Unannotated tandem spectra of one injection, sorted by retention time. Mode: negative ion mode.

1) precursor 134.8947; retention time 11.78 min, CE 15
strong (>30%): 134.8942 108.3826
medium (5-30%): 99.9228 83.9315

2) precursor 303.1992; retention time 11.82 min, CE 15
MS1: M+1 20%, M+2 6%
strong (>30%): 303.1988
medium (5-30%): 119.9877 96.9605
weak (<5%): 174.9518 102.9559 79.9564 121.9827 81.9525 120.9871 81.9887 125.9293 238.8344

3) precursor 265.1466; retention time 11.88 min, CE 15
strong (>30%): 96.9603 265.1482 177.9307 205.9406 197.0026
medium (5-30%): 166.9545 164.0352 223.0933 116.9282 103.9095 154.9478 98.9401 151.0224 79.9576 150.0304

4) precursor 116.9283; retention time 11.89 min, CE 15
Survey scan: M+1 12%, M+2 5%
strong (>30%): 99.9255 116.9309

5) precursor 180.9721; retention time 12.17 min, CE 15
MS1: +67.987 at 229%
strong (>30%): 67.7574 99.9258 148.2496 60.4344

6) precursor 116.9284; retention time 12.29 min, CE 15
strong (>30%): 99.9253
medium (5-30%): 99.9218

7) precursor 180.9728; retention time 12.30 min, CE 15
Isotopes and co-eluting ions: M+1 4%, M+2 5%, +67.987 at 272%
strong (>30%): 119.0512 140.0257 164.8698 167.0477 97.0040 56.9185 93.0330

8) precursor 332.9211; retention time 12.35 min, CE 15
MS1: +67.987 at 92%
strong (>30%): 195.0147 245.0419 306.9306 265.1518

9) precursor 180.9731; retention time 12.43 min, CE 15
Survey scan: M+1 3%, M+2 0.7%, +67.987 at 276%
strong (>30%): 79.9590 153.0104 175.9353 119.0513

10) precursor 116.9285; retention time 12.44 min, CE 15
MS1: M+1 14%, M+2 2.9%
strong (>30%): 99.9248

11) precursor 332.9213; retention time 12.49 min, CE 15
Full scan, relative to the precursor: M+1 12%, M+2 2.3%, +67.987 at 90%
strong (>30%): 112.9850 223.0965 96.9589
medium (5-30%): 118.9235 116.9319 305.6664 256.2554 173.0042 221.0622

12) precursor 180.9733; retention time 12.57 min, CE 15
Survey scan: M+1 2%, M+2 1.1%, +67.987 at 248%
strong (>30%): 119.0513 166.0548 83.0264 85.8683

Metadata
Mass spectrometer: Waters SYNAPT G2-S
